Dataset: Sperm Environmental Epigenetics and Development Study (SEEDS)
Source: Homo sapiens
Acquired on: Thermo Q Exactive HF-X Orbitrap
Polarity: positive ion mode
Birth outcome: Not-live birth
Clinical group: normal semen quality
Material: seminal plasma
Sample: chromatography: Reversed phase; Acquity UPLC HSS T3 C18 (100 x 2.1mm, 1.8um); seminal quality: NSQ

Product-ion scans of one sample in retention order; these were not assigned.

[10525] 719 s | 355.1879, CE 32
++++ [50-100%]:
355.1880
+ [0-5%]:
355.3940	354.9821

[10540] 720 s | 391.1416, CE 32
++++ [50-100%]:
373.1686
+++ [20-50%]:
303.1635	321.1747	355.1578	149.0233
++ [5-20%]:
183.0330	377.1887	239.0604	247.1052	165.0225	347.1870	221.0469	56.9650	265.0720	185.0120	301.1490	265.1165	185.0502	329.1722	167.0383	283.1253	197.0496
+ [0-5%]:
263.0994	179.0394	203.0218	240.0676	131.0014	211.0292

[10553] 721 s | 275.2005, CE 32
++++ [50-100%]:
275.2028
++ [5-20%]:
147.1174	105.0701	159.1171	119.0856	133.1015	81.0698	145.1023	257.1901	91.0544	131.0865	239.1811	84.9600	161.1336	95.0859
+ [0-5%]:
93.0699	67.0543	157.1017	83.0858	121.1017	260.8992	183.1180	107.0858	171.1183	220.8853	69.0702	173.1333	135.1168

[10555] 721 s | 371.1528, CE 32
++++ [50-100%]:
353.1525	357.1933	183.0325
+++ [20-50%]:
349.4130	322.9523	165.0229	261.0767	349.9134	243.2675	56.9648

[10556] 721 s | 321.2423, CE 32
++++ [50-100%]:
303.2323
+++ [20-50%]:
109.1013
++ [5-20%]:
67.0545	131.0863	265.0738	147.1171	93.0702	285.2210	119.0857	95.0856	107.0859	81.0707	99.0810	133.1015	105.0703	173.1329	206.8898	189.0061	91.0544	121.1026	306.9378	145.1016	135.1176	187.1477	161.1336	159.1168	222.8833	191.1429

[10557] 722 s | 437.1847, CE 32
++++ [50-100%]:
391.1784
+++ [20-50%]:
409.1903
++ [5-20%]:
373.1654	80.9482

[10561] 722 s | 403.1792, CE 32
++++ [50-100%]:
371.1521
+++ [20-50%]:
389.1613
++ [5-20%]:
353.1504	209.0489	325.1585	227.0404	293.1908

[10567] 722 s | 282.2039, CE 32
++++ [50-100%]:
250.1777	282.2041

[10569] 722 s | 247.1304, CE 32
++++ [50-100%]:
247.1286
++ [5-20%]:
219.0269	219.0904	233.0423	184.9135	232.9294	84.9595	201.0163	171.0059	203.0320	189.0166	187.1488	158.9274
+ [0-5%]:
218.9547	237.1003	186.9243	183.9122	215.0900	131.0863	204.9329	201.0803	214.9171	183.0700	214.9605	232.9731	121.1001	215.0302	145.0999

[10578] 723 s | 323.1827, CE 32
++++ [50-100%]:
208.8831	323.1848	308.9352	218.8670
+++ [20-50%]:
190.8728	72.9376	220.8850	224.8779	277.0961
++ [5-20%]:
84.9378	202.8759	206.8676	248.8797	305.1753	236.8797	209.8889	225.8859	273.1872	144.9960	207.8766	252.8726	227.1805	93.8962	55.9346	90.9474	102.9477

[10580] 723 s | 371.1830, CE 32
++++ [50-100%]:
371.1779
++ [5-20%]:
353.1713	202.8754	304.9412
+ [0-5%]:
276.8830	322.9502	246.2294	131.1158	90.9773

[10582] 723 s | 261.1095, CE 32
++++ [50-100%]:
135.0132	153.0248	201.0448	214.9614	204.9400
+++ [20-50%]:
186.9280	169.9265	203.9366	84.9596	232.9703	220.8778	247.0061	214.8704	173.0497	185.9289	203.1081	168.9196	67.9355	131.0862
++ [5-20%]:
59.0613

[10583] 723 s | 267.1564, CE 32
++++ [50-100%]:
235.1304	84.9603
+++ [20-50%]:
206.9276	106.9647	148.8607

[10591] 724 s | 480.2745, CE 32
++++ [50-100%]:
480.2721
+++ [20-50%]:
200.1433	448.3056
++ [5-20%]:
246.1508	189.1503
+ [0-5%]:
353.1952	132.0795	434.2670	190.1574	297.1329	354.2102	310.1422	406.2531	121.0642	118.0643	316.2244	296.1272	119.0716	144.0800	107.0502	146.0959	79.9395

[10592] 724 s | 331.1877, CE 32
++++ [50-100%]:
331.1921
++ [5-20%]:
313.1812
+ [0-5%]:
84.9601	295.1731	131.0866	217.1219	241.2007	171.1405	171.0842	191.9932

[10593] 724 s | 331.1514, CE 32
++++ [50-100%]:
313.1777
+++ [20-50%]:
295.1698	98.9841	237.1295
++ [5-20%]:
161.1002	147.0822	299.2020

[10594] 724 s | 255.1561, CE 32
++++ [50-100%]:
84.9598
+++ [20-50%]:
139.0732	196.9202	213.0089	240.9376	222.9947	219.1361	240.9999	208.9778	226.9875
++ [5-20%]:
194.9989	164.9897	225.0428	223.1332	241.0452	80.9481	168.9249	211.0293	214.9308	185.9282	146.9768	183.9110	223.0620	198.9255	195.1418	102.9701	201.1273	135.0800

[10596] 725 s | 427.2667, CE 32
++++ [50-100%]:
427.2686
+ [0-5%]:
269.0439	391.1577	231.0313	387.4585

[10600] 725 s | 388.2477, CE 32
++++ [50-100%]:
388.2435	356.1915
++ [5-20%]:
205.1103	261.1700	205.0509

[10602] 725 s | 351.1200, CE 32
++++ [50-100%]:
351.1204	322.9581	218.8694
+++ [20-50%]:
304.9433	220.8839	202.8736	315.1918	333.2032
++ [5-20%]:
219.8695	88.9057	82.9626	258.8640

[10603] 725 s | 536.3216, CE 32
++++ [50-100%]:
536.3229
+++ [20-50%]:
432.3121	474.3214
++ [5-20%]:
362.2311	446.3306	139.1123	69.0973	80.9479	171.1642	108.0677

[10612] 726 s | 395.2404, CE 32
++++ [50-100%]:
395.2454
+ [0-5%]:
123.5072	60.6661	302.8319	98.8036

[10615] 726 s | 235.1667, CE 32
++++ [50-100%]:
207.0545	84.9598	189.0439	206.9256	217.1221	163.0269
+++ [20-50%]:
189.1270	140.8956	121.0644	179.1061	145.0172	220.9062	202.9867	188.9145	106.9639	95.0864	68.9792

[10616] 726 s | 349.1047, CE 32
++++ [50-100%]:
349.1031
++ [5-20%]:
279.0647
+ [0-5%]:
331.1919	137.0454	313.1785	317.2111	216.8741	67.9353

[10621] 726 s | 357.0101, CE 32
++++ [50-100%]:
86.0963	202.8759	162.1128
+++ [20-50%]:
81.0701	95.0860

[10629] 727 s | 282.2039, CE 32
++++ [50-100%]:
250.1776	282.2046

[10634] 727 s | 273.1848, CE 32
++++ [50-100%]:
227.1794	171.1167	157.1013
+++ [20-50%]:
143.0856	129.0700	185.1331	119.0857	105.0701	131.0860	203.1443	203.1062	91.0544	147.1173	93.0699	161.1329	147.0807
++ [5-20%]:
133.1014	117.0701	145.1013	255.2208	133.0657	95.0856	220.8835	81.0696	175.1487	159.1165	217.1222	245.1845

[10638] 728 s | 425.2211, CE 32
++++ [50-100%]:
393.1953
+++ [20-50%]:
375.1848	411.2056
++ [5-20%]:
357.1742	425.2259	305.1843
+ [0-5%]:
241.0743	243.0896	267.0923	223.0645	407.2115

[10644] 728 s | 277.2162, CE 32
++++ [50-100%]:
93.0700	107.0856	149.1326	121.1014
+++ [20-50%]:
135.1175	79.0544	81.0699	221.1533	95.0857	147.1175	161.1332	235.1701	119.0851	67.0543	133.1015	105.0698	208.8841	109.1012	163.1484	69.0700	91.0544
++ [5-20%]:
83.0852	207.1379	175.1491	72.9372	259.2065	55.0548	190.8744

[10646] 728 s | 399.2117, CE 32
++++ [50-100%]:
399.2120	381.2010
++ [5-20%]:
299.1241
+ [0-5%]:
363.1921	359.2197	341.2079	173.0557
